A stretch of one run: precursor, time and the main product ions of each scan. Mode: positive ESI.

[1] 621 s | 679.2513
365.136 100
337.105 46
366.138 23
338.109 10
280.264 4

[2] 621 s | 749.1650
745.517 100
745.849 65
746.187 27
745.182 17
746.523 12
746.863 5
737.508 4

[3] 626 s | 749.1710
745.515 100
745.851 71
746.185 34
745.181 19
746.517 10
746.853 6
175.134 4
505.335 4

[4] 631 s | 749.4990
745.850 100
746.185 46
117.092 29
745.517 27
746.518 18
679.461 17
737.505 11
175.132 11
563.383 11
108.086 10

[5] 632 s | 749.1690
745.515 100
745.852 71
746.184 31
745.179 16
746.525 15
175.133 9
117.091 9
108.086 7
99.081 6
621.423 5

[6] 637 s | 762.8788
117.090 100
447.290 86
438.289 84
467.308 73
175.134 73
496.330 71
525.349 71
621.415 68
157.124 65
99.080 63

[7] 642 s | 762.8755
447.295 100
467.313 94
679.456 93
175.132 92
117.091 85
505.331 81
525.352 78
496.325 75
186.124 75
438.288 72

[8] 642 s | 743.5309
117.091 100
175.133 65
467.311 41
233.173 40
409.271 35
447.290 33
737.501 32
438.285 31
679.457 29
563.381 28

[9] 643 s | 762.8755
117.090 100
447.292 97
409.266 90
525.353 89
175.132 88
467.309 86
679.461 86
621.421 82
496.331 81
505.334 80

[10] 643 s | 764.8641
764.865 100
438.286 19
447.293 19
496.333 18
525.352 18
409.267 18
117.091 18
679.461 14
467.309 14
737.502 12

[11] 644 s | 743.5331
175.134 100
117.091 82
438.287 60
108.086 57
115.075 56
467.308 52
157.122 51
99.079 46
409.265 45
496.335 42

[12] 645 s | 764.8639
764.863 100
467.308 25
438.286 24
496.331 20
525.353 18
409.266 18
737.499 17
389.254 15
117.091 15
447.293 15

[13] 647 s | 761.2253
438.290 100
467.309 95
117.090 89
525.352 84
496.332 81
447.293 81
409.268 77
175.133 75
505.334 72
737.502 70

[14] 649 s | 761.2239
438.288 100
496.330 78
409.268 76
467.310 74
447.289 73
175.133 67
737.498 65
679.459 63
389.250 62
525.351 60

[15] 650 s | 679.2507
365.136 100
337.105 55
366.138 20
338.108 12

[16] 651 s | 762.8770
117.090 100
438.288 96
621.418 92
737.503 87
525.349 87
447.292 86
496.331 86
467.310 82
679.463 69
505.335 68

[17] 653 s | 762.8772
117.091 100
467.310 76
496.329 69
438.288 67
505.334 66
447.293 66
525.353 58
409.269 58
621.417 57
175.133 55

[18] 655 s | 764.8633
764.863 100
467.310 18
409.265 17
496.330 16
737.502 16
438.289 16
447.292 14
525.351 14
117.091 13
621.416 13

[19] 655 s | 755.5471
117.090 100
438.288 91
175.134 78
467.309 69
525.351 69
447.293 68
409.266 65
496.328 63
505.338 57
389.250 50

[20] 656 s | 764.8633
764.864 100
438.288 22
496.330 19
467.310 19
117.091 17
409.267 16
380.248 16
737.502 16
525.350 16
447.294 15

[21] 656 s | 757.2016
117.091 100
467.310 89
447.292 87
175.133 71
389.252 69
496.327 69
505.334 69
525.353 64
438.288 63
679.460 59

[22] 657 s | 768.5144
764.865 100
765.197 66
765.533 33
764.533 29
765.871 10

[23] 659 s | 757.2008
438.288 100
505.334 94
117.091 93
447.295 88
175.133 84
409.267 80
467.309 79
496.329 71
679.463 70
233.175 67

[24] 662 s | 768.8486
765.199 100
765.531 67
765.862 26
764.866 26
232.114 11
679.460 10
737.500 10
203.092 9
764.527 7
766.202 7

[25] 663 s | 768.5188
764.865 100
765.198 73
765.532 28
764.529 26
765.872 8
117.091 4
99.080 4
737.499 4
175.134 4

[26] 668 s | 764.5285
764.528 100
467.310 13
447.293 13
438.287 12
496.328 12
175.132 10
525.352 10
737.503 10
409.267 10
505.337 10

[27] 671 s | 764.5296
764.528 100
438.286 13
409.268 12
467.309 12
117.091 10
679.465 10
496.331 9
447.293 9
505.334 9
737.504 8

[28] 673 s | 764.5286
764.529 100
438.289 16
496.329 14
737.502 13
467.310 12
409.268 12
117.090 12
525.351 11
621.417 10
175.132 10

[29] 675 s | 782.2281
438.284 100
563.374 84
175.132 80
737.504 59
409.269 54
467.811 53
467.315 53
505.339 52
389.257 50
525.347 50

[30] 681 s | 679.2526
365.136 100
337.104 46
366.140 25
607.390 16
551.327 15
495.263 9
663.456 9
338.107 8
608.393 8
664.454 5

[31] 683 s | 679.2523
365.137 100
337.104 50
366.138 26
338.109 7
551.329 7
607.389 6
495.263 6
663.456 5

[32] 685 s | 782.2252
438.287 100
117.090 77
447.295 77
409.269 76
525.352 76
496.328 75
554.877 71
175.133 66
505.337 64
467.311 62

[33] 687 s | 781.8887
496.330 100
447.293 88
117.091 86
438.288 84
679.461 79
467.311 78
525.354 77
409.265 77
389.253 71
621.419 70

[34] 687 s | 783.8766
783.876 100
467.312 17
496.331 14
438.289 13
737.506 12
447.292 12
525.348 11
380.247 11
679.458 10
505.332 9

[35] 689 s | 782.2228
467.311 100
447.293 93
438.290 90
525.354 79
496.329 77
117.092 76
186.124 74
679.460 68
157.122 67
737.505 66

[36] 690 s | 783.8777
783.876 100
467.309 13
438.291 11
496.329 11
409.267 10
447.292 9
737.504 9
679.462 8
117.091 8
380.244 8

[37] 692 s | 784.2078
784.211 100
467.307 21
438.288 21
496.331 17
525.351 16
737.503 14
409.267 14
554.373 14
389.251 13
679.464 12

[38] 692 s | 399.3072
399.309 100
115.964 11
133.972 8
379.317 7
117.959 5

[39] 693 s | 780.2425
496.329 100
467.308 97
438.290 88
409.268 79
496.833 62
447.294 62
175.133 61
117.091 58
525.352 57
621.421 57

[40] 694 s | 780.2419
438.288 100
525.352 93
409.271 92
496.333 83
467.311 77
467.811 74
447.291 70
737.504 59
117.091 58
496.834 57

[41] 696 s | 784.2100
784.211 100
438.288 16
409.268 14
496.332 14
467.308 14
525.351 11
554.374 10
447.293 9
380.247 9
505.334 9

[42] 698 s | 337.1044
337.104 100
335.183 13
116.970 5

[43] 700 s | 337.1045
337.106 100
335.185 12

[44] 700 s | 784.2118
784.211 100
467.311 20
438.286 17
496.330 15
409.267 13
447.293 13
525.353 12
496.834 11
679.459 10
554.374 10

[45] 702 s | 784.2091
784.210 100
467.310 16
438.288 15
496.329 15
409.268 14
525.353 12
438.791 10
554.374 10
447.292 10
380.246 10

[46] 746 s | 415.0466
149.059 100
105.033 43
283.025 30
212.985 19
239.000 19
150.984 14
195.010 13
150.063 10
230.996 8
168.995 6

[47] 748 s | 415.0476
149.059 100
105.033 28
283.027 22
239.000 12
212.984 8
265.015 7
150.984 7
195.010 7
176.999 6
150.062 5

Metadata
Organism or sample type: Homo sapiens
MS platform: maXis
Study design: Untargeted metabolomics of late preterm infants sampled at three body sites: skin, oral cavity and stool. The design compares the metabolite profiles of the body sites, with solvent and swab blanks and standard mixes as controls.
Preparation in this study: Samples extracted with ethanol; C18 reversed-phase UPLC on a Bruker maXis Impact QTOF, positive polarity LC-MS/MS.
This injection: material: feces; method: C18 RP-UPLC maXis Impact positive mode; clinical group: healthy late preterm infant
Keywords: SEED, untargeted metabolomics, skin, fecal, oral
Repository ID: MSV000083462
